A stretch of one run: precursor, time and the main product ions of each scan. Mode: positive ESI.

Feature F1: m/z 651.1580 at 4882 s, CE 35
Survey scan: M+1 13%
- top (above 50% of base peak): 271.0388	519.1573
- high (20-50%): 272.1165	520.1600
- mid (5-20%): 633.4846
- low (below 5%): 566.1486	476.1971	565.1779	433.0483	434.1370	475.0814	403.2246

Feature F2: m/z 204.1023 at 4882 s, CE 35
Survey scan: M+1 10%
- top (above 50% of base peak): 189.0137
- mid (5-20%): 146.9927	163.0413
- low (below 5%): 176.0827	173.9841	135.0226	162.0369	106.9752	148.0365

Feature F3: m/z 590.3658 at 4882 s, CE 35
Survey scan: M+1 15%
- top (above 50% of base peak): 443.4667
- mid (5-20%): 442.7794	461.3533	515.3631
- low (below 5%): 572.4938

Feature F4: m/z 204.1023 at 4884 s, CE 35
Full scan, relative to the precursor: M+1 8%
- top (above 50% of base peak): 189.0050
- mid (5-20%): 187.9432	163.0369
- low (below 5%): 147.0370	174.0320	176.0899	106.9660	135.0440	147.9891

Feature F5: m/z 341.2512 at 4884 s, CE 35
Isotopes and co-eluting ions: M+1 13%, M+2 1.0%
- top (above 50% of base peak): 325.2713
- mid (5-20%): 324.3419	307.3228

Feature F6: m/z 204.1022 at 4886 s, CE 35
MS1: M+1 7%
- top (above 50% of base peak): 188.9875
- mid (5-20%): 188.0862	163.0113
- low (below 5%): 147.0009	175.9093	173.9809	135.0461	148.0075	106.8956

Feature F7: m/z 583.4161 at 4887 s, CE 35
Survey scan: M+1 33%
- top (above 50% of base peak): 491.4325
- high (20-50%): 565.3338
- mid (5-20%): 221.0937	425.4664
- low (below 5%): 385.4106	477.4869	399.4127	377.3187	259.2072	209.2064	364.4460	175.1585	263.2394	574.1530	547.4288	443.3459	207.0370

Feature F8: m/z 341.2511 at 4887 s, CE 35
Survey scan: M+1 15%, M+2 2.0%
- top (above 50% of base peak): 325.2733
- mid (5-20%): 307.3222
- low (below 5%): 247.1519

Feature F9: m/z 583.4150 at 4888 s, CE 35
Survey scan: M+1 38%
- top (above 50% of base peak): 491.4335
- mid (5-20%): 565.5132	221.1504	425.3982	477.3984
- low (below 5%): 377.3910	385.4725	399.4040	438.3787	547.4914	275.2544	265.2757	247.0955	235.2646	359.3169	209.1624	364.4117	261.2581	207.0427	249.2366	287.3541

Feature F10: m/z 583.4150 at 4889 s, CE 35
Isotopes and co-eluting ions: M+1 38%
- top (above 50% of base peak): 491.4404
- high (20-50%): 492.4863	565.4749
- mid (5-20%): 221.1062	425.3724	566.5750	477.4232	399.4048
- low (below 5%): 377.3834	364.1956	209.2154	547.5497	509.4079	247.1850	426.4518	385.3136	235.1504	203.1209	175.0982	207.1667	331.2878	376.6868	249.2976	390.4092	261.2341	365.3765	223.1707	430.4159

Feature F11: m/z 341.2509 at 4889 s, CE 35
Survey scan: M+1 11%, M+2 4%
- top (above 50% of base peak): 325.3015
- mid (5-20%): 307.2997
- low (below 5%): 247.2952

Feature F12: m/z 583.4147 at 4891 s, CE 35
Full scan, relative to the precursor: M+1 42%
- top (above 50% of base peak): 491.4121
- mid (5-20%): 565.4182	221.0599	425.4445	399.3058	377.3430	385.2982
- low (below 5%): 209.1049	477.5035	375.4460	547.5181	364.3275	247.2436	275.3046	509.4597	261.2287	175.1142	203.2148	357.3179

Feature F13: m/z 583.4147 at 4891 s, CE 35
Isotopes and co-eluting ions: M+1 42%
- top (above 50% of base peak): 491.4450
- high (20-50%): 565.5071
- mid (5-20%): 221.0834	492.4565	425.4256	566.5737	377.4104	477.4317
- low (below 5%): 399.4431	547.4980	209.1645	385.3676	364.1167	207.2027	261.2341	443.4223	509.4858	235.2456	390.4070	291.2243	359.3851	223.1834	203.2217	357.3928	175.0716	275.2223	183.1867	331.3387

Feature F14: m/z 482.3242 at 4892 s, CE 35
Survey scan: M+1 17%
- top (above 50% of base peak): 464.4574
- high (20-50%): 183.9850

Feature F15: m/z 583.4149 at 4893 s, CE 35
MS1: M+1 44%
- top (above 50% of base peak): 491.4462
- high (20-50%): 565.4511
- mid (5-20%): 221.0897	425.3606	566.5357	377.3362	477.3885	492.4188	399.4384
- low (below 5%): 385.3586	375.4037	209.1272	364.2739	547.4548	207.1573	509.3865	247.2261	443.3887	359.3710	430.3644	203.2150	357.3303	287.3163	261.2930	235.2753	249.2715	275.3343	331.3492

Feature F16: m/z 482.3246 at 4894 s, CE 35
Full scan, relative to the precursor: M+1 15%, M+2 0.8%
- top (above 50% of base peak): 464.3932
- high (20-50%): 184.0413

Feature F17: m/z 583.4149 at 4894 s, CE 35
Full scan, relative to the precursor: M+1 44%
- top (above 50% of base peak): 492.4582
- high (20-50%): 566.5085
- mid (5-20%): 221.1225	426.4777	493.4453	567.5080	478.5363	378.3882	222.1280	548.5667	386.4343
- low (below 5%): 376.4133	425.4125	400.4219	365.2809	377.3872	209.0779	358.4030	431.4307	207.2142	528.4966	210.1315	390.3533	249.2462	385.2548	247.1599	510.7188	439.3723

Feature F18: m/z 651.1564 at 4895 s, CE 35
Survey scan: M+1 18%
- top (above 50% of base peak): 271.0824	519.2366
- mid (5-20%): 433.2188	565.2266
- low (below 5%): 475.1551	632.5444	633.4011

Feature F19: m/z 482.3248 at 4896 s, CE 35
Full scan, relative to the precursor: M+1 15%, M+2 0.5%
- top (above 50% of base peak): 464.5209
- high (20-50%): 184.0048
- mid (5-20%): 463.9192

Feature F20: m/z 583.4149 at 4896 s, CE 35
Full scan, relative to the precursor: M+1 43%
- top (above 50% of base peak): 492.4661
- high (20-50%): 566.4659	491.5633
- mid (5-20%): 221.1505	426.4036	567.4499	493.5074	378.3606	222.1918	478.4675	548.5172	425.4852
- low (below 5%): 386.4291	377.3647	510.5128	400.3407	376.3333	209.2605	444.4245	247.1009	431.4183	391.3892	364.2006	365.3859	390.3193	528.5207	392.4337	276.3134

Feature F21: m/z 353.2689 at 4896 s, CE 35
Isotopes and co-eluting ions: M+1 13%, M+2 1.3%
- top (above 50% of base peak): 261.3033
- high (20-50%): 243.1819	335.4077
- mid (5-20%): 279.2110	163.1365	263.2544
- low (below 5%): 148.9879	173.1751	317.3958	159.0471	177.1690	311.3324	123.0841	135.1241	175.1941	108.9882	147.0206	334.7447	179.0789	312.2894

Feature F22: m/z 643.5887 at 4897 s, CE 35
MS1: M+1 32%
- top (above 50% of base peak): 625.4246
- mid (5-20%): 450.5175	597.0571	469.2463	545.2756	611.2731	577.2449	585.9238	464.0318	621.1998	491.2634	505.3340	559.4384	607.4766	301.2407	569.2391	471.1422	489.1437	506.4169	406.9095	479.6906	587.4465	229.2277	540.1098	634.2962	557.1825	399.3644	536.1112

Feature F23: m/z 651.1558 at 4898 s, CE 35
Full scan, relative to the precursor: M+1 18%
- top (above 50% of base peak): 271.0626	519.1697
- mid (5-20%): 565.2038	433.1785
- low (below 5%): 475.1343	632.4963	633.4619

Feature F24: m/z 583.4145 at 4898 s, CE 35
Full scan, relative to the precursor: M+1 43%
- top (above 50% of base peak): 492.4626
- high (20-50%): 566.4725	491.5984
- mid (5-20%): 221.0350	426.4122	567.4924	378.3427	222.1449	478.4378	493.4915	548.4580
- low (below 5%): 510.3820	386.4397	376.4267	400.3769	528.4131	377.3742	207.1623	365.3950	385.4484	209.1458	235.2076	477.4686	390.3821	444.5211	247.2394	210.1940	431.4152

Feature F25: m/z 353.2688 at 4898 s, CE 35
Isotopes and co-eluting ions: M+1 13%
- top (above 50% of base peak): 261.2856
- high (20-50%): 243.2727	335.2542
- mid (5-20%): 279.2135
- low (below 5%): 263.2963	163.1615	317.3303	173.0723	149.1233	177.1494	135.0803	311.3240	159.0912	161.1694	233.2747	147.0663

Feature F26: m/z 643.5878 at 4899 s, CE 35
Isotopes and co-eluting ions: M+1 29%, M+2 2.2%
- top (above 50% of base peak): 625.4314
- high (20-50%): 581.1480	607.7076	511.3098	599.2841
- mid (5-20%): 565.6336	634.3094	575.3198	620.4815	514.3297	366.9219	596.7377	590.4111	611.1691	444.3665	549.7935	466.1931	377.2645	561.4774	610.3013	407.7433	587.1595	569.2237	525.4744	451.3114	541.6088	419.9979	551.5380

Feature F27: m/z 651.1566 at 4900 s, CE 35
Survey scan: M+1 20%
- top (above 50% of base peak): 271.0847	519.1641
- mid (5-20%): 433.2021
- low (below 5%): 565.2375	475.2699	632.9798

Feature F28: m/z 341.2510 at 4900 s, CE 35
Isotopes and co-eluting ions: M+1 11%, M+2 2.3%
- top (above 50% of base peak): 323.2843
- low (below 5%): 247.2194	135.0124	305.2150	121.0211	299.2315	231.0435	109.0523	217.1635	149.0741

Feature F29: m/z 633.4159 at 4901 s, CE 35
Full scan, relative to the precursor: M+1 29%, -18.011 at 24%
- top (above 50% of base peak): 600.5677
- high (20-50%): 615.2055	599.9072	616.4819
- mid (5-20%): 556.5907	221.1403	380.2089	573.1948	407.3596
- low (below 5%): 582.4977	329.1593	391.4095	541.6668	508.5275	402.2857	598.4238	442.3043	433.0651	453.1854	585.4993	425.3912	395.1751	455.2761	307.3666	300.3371	376.1577	208.2072	234.0113

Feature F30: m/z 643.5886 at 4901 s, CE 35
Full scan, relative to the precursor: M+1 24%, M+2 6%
- top (above 50% of base peak): 625.1959
- high (20-50%): 611.4046
- mid (5-20%): 615.3675	626.2188	597.2456	634.5307	567.1795	515.0866	564.1976	599.8221	443.2153	203.1064	565.1917	366.8972	354.9415	553.2518	608.6029	583.5066	593.6260	539.1157	535.4931	551.0275	537.8679	565.8227	585.5090	519.2808	570.3268	469.4769

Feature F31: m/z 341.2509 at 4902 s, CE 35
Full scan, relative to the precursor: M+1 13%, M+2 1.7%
- top (above 50% of base peak): 323.2666
- mid (5-20%): 247.2731
- low (below 5%): 135.0959	120.9761	305.2925	161.0803	231.1230	149.1284

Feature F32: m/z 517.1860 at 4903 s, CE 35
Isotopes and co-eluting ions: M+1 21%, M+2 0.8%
- top (above 50% of base peak): 323.2270	499.4482	291.2289
- high (20-50%): 271.0306
- mid (5-20%): 407.3387	473.5018	425.4771	293.3410	446.8030	502.1744	389.2014	335.2642	498.3119	310.0063	483.0130	297.1454	487.1688	416.4171	486.5468	257.1375	388.4336	457.8622	233.1774	283.3191	474.1216	420.3877	317.0383	455.0833

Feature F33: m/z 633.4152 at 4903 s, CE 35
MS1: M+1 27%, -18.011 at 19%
- top (above 50% of base peak): 600.6209
- high (20-50%): 599.9704	615.4252	616.4570
- mid (5-20%): 221.1684	380.2504	541.4174	442.3187	624.2014	573.3603	569.2781
- low (below 5%): 455.3748	518.7161	597.6617	556.4794	508.5883	203.0288	271.1833	582.8107	237.0968	494.3870	261.1465	598.4420	208.2484	570.4248	407.6599	543.5016	217.0225

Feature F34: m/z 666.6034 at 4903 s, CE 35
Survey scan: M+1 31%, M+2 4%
- top (above 50% of base peak): 648.3835
- high (20-50%): 610.8109	630.1664
- mid (5-20%): 498.4254	301.3058	535.3216	494.5135	630.7897	310.1645	271.0364	327.3087	649.0666	467.4009	568.5192	632.8146	530.2015	625.1659	623.3443	607.4440	455.2057	233.1504	454.0378	399.4608	477.4554	617.6333	272.2671	411.2616	369.2581

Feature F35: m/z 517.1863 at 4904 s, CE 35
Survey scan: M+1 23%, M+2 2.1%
- top (above 50% of base peak): 323.1969	499.2720
- high (20-50%): 291.0251	382.2197
- mid (5-20%): 481.0123	484.7224	501.4118	317.2830	297.3078	473.5010	463.3705	262.2714	400.3606	271.1525	333.1909	444.6862	205.2641	381.1371	178.9089	336.3038	383.3940	402.3956	162.8342	298.3369	366.6927	482.5389	266.9628	421.3482

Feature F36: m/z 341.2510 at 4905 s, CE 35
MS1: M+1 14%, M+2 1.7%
- top (above 50% of base peak): 323.2923
- mid (5-20%): 247.2374
- low (below 5%): 135.0811	121.0419	305.3783	149.0952	108.9836	161.0844	217.1161	231.1624

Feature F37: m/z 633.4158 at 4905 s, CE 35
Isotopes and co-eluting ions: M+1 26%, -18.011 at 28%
- top (above 50% of base peak): 600.5144
- high (20-50%): 615.4153	221.1836
- mid (5-20%): 616.4267	599.3618	508.3547	573.5074	556.3146	442.3561	614.6204	534.3019
- low (below 5%): 579.5386	303.2407	455.3359	597.1294	481.4979	387.1995	402.4349	271.1643	447.4927	541.2621	233.2374	208.9655	407.4766	379.7723	301.0440	351.1786	391.4333

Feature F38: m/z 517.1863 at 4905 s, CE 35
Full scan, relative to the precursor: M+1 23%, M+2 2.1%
- top (above 50% of base peak): 500.2518
- mid (5-20%): 446.3671	323.3383	317.1618	373.0635	291.2162	429.2693	490.3666	457.8746	332.2251	482.0156	292.1593	449.1636	273.2705	183.9854	270.3371	283.2963	195.0712	226.9850	272.1560	425.4590	271.3077	364.6804	418.2804	415.0032	379.3013	371.3034	349.8580

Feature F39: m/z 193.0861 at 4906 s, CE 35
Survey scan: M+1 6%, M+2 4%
- top (above 50% of base peak): 162.9966	164.9386
- high (20-50%): 161.0539	135.0111
- mid (5-20%): 151.0201	133.0488	174.9877	105.0243	139.0609
- low (below 5%): 152.0557	106.9999	146.9620	137.0307	176.9518	148.0514

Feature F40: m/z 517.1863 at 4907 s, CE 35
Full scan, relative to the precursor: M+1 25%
- top (above 50% of base peak): 323.2621	291.2007
- mid (5-20%): 499.4098	160.9714	485.2715	311.0737	271.1894	407.3585
- low (below 5%): 329.1680	472.1259	309.2044	382.2396	297.2182	217.2621	262.7611	456.9530	436.8403	204.9913	159.9986	455.3454	471.1904	324.7680	203.2102	365.2701	429.2443	355.1052	391.7223	266.1247

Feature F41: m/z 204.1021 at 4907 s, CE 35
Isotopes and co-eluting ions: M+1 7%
- top (above 50% of base peak): 189.0116
- mid (5-20%): 188.0210	146.9465
- low (below 5%): 163.0465	173.9610	176.0534	134.9975	106.9302	162.0513	147.9805

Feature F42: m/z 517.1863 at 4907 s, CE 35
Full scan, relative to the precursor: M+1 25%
- top (above 50% of base peak): 500.4275	324.3028	499.4750	323.2377
- high (20-50%): 292.3432	490.4982	433.3146	184.0490
- mid (5-20%): 458.5559	422.1977	390.2251	221.1063	291.2062	402.7226	277.3036	405.2702	469.5106	284.8593	347.1140	211.2495	161.0725	395.3239	418.6591	214.2036	445.4839	431.4752	152.0467	407.3853

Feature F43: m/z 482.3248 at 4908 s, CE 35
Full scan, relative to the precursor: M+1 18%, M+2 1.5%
- top (above 50% of base peak): 464.4107	465.3923	184.0866
- low (below 5%): 185.0482

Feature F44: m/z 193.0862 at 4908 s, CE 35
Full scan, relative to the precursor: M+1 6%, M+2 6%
- top (above 50% of base peak): 162.9648	164.9895
- high (20-50%): 160.9966	135.0275
- mid (5-20%): 151.0104	139.0441	175.1228
- low (below 5%): 105.0062	133.0615	107.0072	136.9815	151.9608	147.0210	176.9985

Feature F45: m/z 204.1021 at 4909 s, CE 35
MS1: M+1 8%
- top (above 50% of base peak): 188.9944
- mid (5-20%): 188.0265	163.0627
- low (below 5%): 146.9515	173.9861	176.1154	106.9628	135.0779	162.1508	148.0172

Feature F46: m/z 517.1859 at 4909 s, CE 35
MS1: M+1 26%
- top (above 50% of base peak): 324.2469	323.3036	500.4265
- high (20-50%): 499.4133	460.1363	360.9893	161.0530	471.6808	490.7983
- mid (5-20%): 414.1155	504.0417	322.1731	433.1823	292.2551	299.2737	251.0369	337.3187	461.4628	333.3666	300.0240	392.4133	360.2745	238.9594	232.7921	407.3021	486.1149	487.5905	335.3329

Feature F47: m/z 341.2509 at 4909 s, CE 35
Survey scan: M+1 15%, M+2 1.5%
- top (above 50% of base peak): 325.2700
- mid (5-20%): 307.1655
- low (below 5%): 247.2493

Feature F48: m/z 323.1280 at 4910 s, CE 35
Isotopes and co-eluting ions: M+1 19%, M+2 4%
- top (above 50% of base peak): 291.1422	161.0035
- mid (5-20%): 199.1183	295.1879	259.1450	137.0205	305.2173
- low (below 5%): 263.1302	133.0774	105.0041	308.1979	292.1609

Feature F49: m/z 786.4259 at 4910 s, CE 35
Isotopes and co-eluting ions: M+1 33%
- top (above 50% of base peak): 624.3531
- mid (5-20%): 606.4791
- low (below 5%): 768.4795

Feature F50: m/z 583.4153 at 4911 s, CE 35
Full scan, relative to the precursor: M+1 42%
- top (above 50% of base peak): 491.3986
- mid (5-20%): 565.4856	221.1965	425.4645	477.4960	399.4305	377.3729
- low (below 5%): 385.3424	209.1373	247.2382	375.4082	547.4924	207.2000	261.1288	430.3856

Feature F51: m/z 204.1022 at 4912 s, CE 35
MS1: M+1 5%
- top (above 50% of base peak): 188.9963
- mid (5-20%): 188.0936
- low (below 5%): 163.0882	146.9399	174.0141	176.0506	106.9489	147.9910	162.1050

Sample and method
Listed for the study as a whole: Petroselinum crispum, blank sample
Acquired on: LTQ-FT (Thermo Fisher Scientific)
Run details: organism: Petroselinum crispum; treatment: cultivation shelf grown, 34S labeled; cultivar: Paramount; tissue: shoot
Data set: LC-MS analysis of parsley
